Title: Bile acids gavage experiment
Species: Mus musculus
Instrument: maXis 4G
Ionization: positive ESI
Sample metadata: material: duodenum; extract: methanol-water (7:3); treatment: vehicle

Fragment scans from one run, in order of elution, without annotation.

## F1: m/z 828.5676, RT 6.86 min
104.1076 (Intensität 15)
105.1061 (Intensität 5)
184.0678 (Intensität 10)
263.1362 (Intensität 4)
263.2257 (Intensität 4)
310.3036 (Intensität 5)
451.1887 (Intensität 4)
473.2584 (Intensität 36)
474.2659 (Intensität 5)
531.2637 (Intensität 41)
532.2658 (Intensität 10)
532.3368 (Intensität 100)
533.1823 (Intensität 4)
533.3380 (Intensität 20)
544.3368 (Intensität 7)
545.3364 (Intensität 5)
554.2415 (Intensität 4)
740.2430 (Intensität 4)

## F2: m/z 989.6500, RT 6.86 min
99.0457 (Intensität 3)
104.1058 (Intensität 5)
184.0732 (Intensität 21)
193.0817 (Intensität 3)
255.1349 (Intensität 5)
339.2854 (Intensität 9)
340.2899 (Intensität 4)
401.8477 (Intensität 3)
450.3177 (Intensität 3)
480.3052 (Intensität 17)
481.3231 (Intensität 6)
486.3010 (Intensität 6)
491.2778 (Intensität 3)
496.3520 (Intensität 4)
518.3126 (Intensität 3)
520.2352 (Intensität 3)
522.3530 (Intensität 100)
523.3578 (Intensität 38)
524.3534 (Intensität 13)
531.2570 (Intensität 5)
544.3314 (Intensität 11)
545.3483 (Intensität 4)

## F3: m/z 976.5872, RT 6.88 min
104.0983 (Intensität 4)
142.0248 (Intensität 7)
198.0532 (Intensität 9)
310.3073 (Intensität 12)
327.2899 (Intensität 27)
328.2997 (Intensität 10)
337.2654 (Intensität 4)
389.1830 (Intensität 4)
446.2996 (Intensität 5)
450.2976 (Intensität 10)
464.3109 (Intensität 100)
465.3150 (Intensität 38)
466.3178 (Intensität 10)
468.3074 (Intensität 52)
469.3173 (Intensität 17)
496.3295 (Intensität 5)
504.3383 (Intensität 5)
508.3619 (Intensität 6)
510.3530 (Intensität 27)
511.3800 (Intensität 4)
522.3348 (Intensität 5)
532.3192 (Intensität 4)

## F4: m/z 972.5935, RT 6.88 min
216.0630 (Intensität 3)
310.3061 (Intensität 4)
327.2829 (Intensität 4)
337.2732 (Intensität 5)
446.2944 (Intensität 5)
450.2930 (Intensität 4)
464.3100 (Intensität 100)
465.3143 (Intensität 25)
466.3224 (Intensität 4)
468.3076 (Intensität 13)
506.3200 (Intensität 3)
507.3183 (Intensität 3)
508.3746 (Intensität 7)
510.3507 (Intensität 15)
544.3339 (Intensität 4)

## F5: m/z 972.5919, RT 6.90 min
104.1090 (Intensität 17)
142.0214 (Intensität 5)
155.0128 (Intensität 4)
173.0241 (Intensität 5)
184.0756 (Intensität 12)
292.2917 (Intensität 5)
327.2894 (Intensität 7)
337.2628 (Intensität 4)
367.1904 (Intensität 4)
446.2969 (Intensität 8)
464.2394 (Intensität 4)
464.3114 (Intensität 100)
465.3192 (Intensität 36)
466.3321 (Intensität 6)
468.3113 (Intensität 7)
506.3255 (Intensität 8)
509.3762 (Intensität 4)
510.3528 (Intensität 55)
511.3548 (Intensität 11)
530.3517 (Intensität 6)
532.3300 (Intensität 9)
533.3390 (Intensität 6)

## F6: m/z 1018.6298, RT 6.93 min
104.1084 (Intensität 5)
155.0123 (Intensität 5)
184.0730 (Intensität 8)
263.2338 (Intensität 3)
337.2722 (Intensität 74)
338.2745 (Intensität 18)
473.2648 (Intensität 8)
474.2712 (Intensität 3)
491.2673 (Intensität 4)
492.3441 (Intensität 4)
508.3723 (Intensität 5)
510.3535 (Intensität 100)
511.3563 (Intensität 29)
512.3622 (Intensität 6)
532.3397 (Intensität 3)

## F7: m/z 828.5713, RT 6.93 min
104.1077 (Intensität 34)
105.1138 (Intensität 3)
208.0039 (Intensität 3)
455.2420 (Intensität 3)
473.2561 (Intensität 32)
474.2645 (Intensität 13)
475.2684 (Intensität 3)
530.3563 (Intensität 6)
531.2717 (Intensität 5)
531.3618 (Intensität 5)
532.3353 (Intensität 100)
533.3370 (Intensität 18)
534.3597 (Intensität 7)
570.3448 (Intensität 4)

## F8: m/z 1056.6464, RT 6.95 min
104.1064 (Intensität 7)
184.0709 (Intensität 4)
280.0974 (Intensität 4)
424.3375 (Intensität 4)
482.3419 (Intensität 4)
485.2571 (Intensität 3)
510.3464 (Intensität 4)
531.2679 (Intensität 10)
532.3309 (Intensität 9)
533.3278 (Intensität 4)
544.3318 (Intensität 10)
545.3348 (Intensität 7)
546.2748 (Intensität 7)
548.2837 (Intensität 8)
548.3688 (Intensität 100)
549.3686 (Intensität 24)
553.0770 (Intensität 3)
553.2499 (Intensität 18)
570.3461 (Intensität 3)
571.3679 (Intensität 4)
752.9252 (Intensität 3)
756.5403 (Intensität 4)

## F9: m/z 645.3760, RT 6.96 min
122.0619 (Intensität 10)
123.0683 (Intensität 6)
135.0424 (Intensität 4)
140.0704 (Intensität 16)
152.0694 (Intensität 30)
170.0833 (Intensität 9)
188.0900 (Intensität 36)
189.0984 (Intensität 8)
203.0026 (Intensität 4)
220.0383 (Intensität 16)
250.0451 (Intensität 4)
268.0586 (Intensität 4)
294.0682 (Intensität 5)
341.3015 (Intensität 100)
342.3035 (Intensität 19)
351.2591 (Intensität 4)
542.3213 (Intensität 8)
560.3349 (Intensität 20)
561.3464 (Intensität 5)
572.3317 (Intensität 4)
587.2334 (Intensität 4)
608.3467 (Intensität 7)

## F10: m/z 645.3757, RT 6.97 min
86.1027 (Intensität 8)
122.0593 (Intensität 14)
134.0618 (Intensität 13)
140.0692 (Intensität 20)
152.0688 (Intensität 17)
170.0805 (Intensität 12)
188.0926 (Intensität 72)
206.1024 (Intensität 7)
220.0339 (Intensität 20)
268.0563 (Intensität 7)
294.0751 (Intensität 21)
295.0730 (Intensität 7)
341.3031 (Intensität 100)
342.3022 (Intensität 20)
343.3161 (Intensität 12)
351.2526 (Intensität 11)
375.2547 (Intensität 7)
409.2179 (Intensität 8)
463.2162 (Intensität 12)
542.3203 (Intensität 12)
543.3345 (Intensität 8)
560.3243 (Intensität 13)

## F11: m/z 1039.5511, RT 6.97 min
176.9999 (Intensität 4)
195.0028 (Intensität 5)
337.2675 (Intensität 7)
338.2824 (Intensität 7)
508.2856 (Intensität 5)
509.3416 (Intensität 5)
512.3372 (Intensität 4)
516.3049 (Intensität 4)
518.3281 (Intensität 4)
531.2071 (Intensität 6)
531.2662 (Intensität 100)
532.2687 (Intensität 39)
532.3370 (Intensität 35)
533.2796 (Intensität 12)
533.3429 (Intensität 10)
544.3420 (Intensität 6)
553.2549 (Intensität 4)
859.4921 (Intensität 4)

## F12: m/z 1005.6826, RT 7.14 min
184.0728 (Intensität 80)
185.0746 (Intensität 5)
482.3276 (Intensität 3)
524.3687 (Intensität 100)
525.3723 (Intensität 26)
526.3781 (Intensität 4)
546.3465 (Intensität 4)
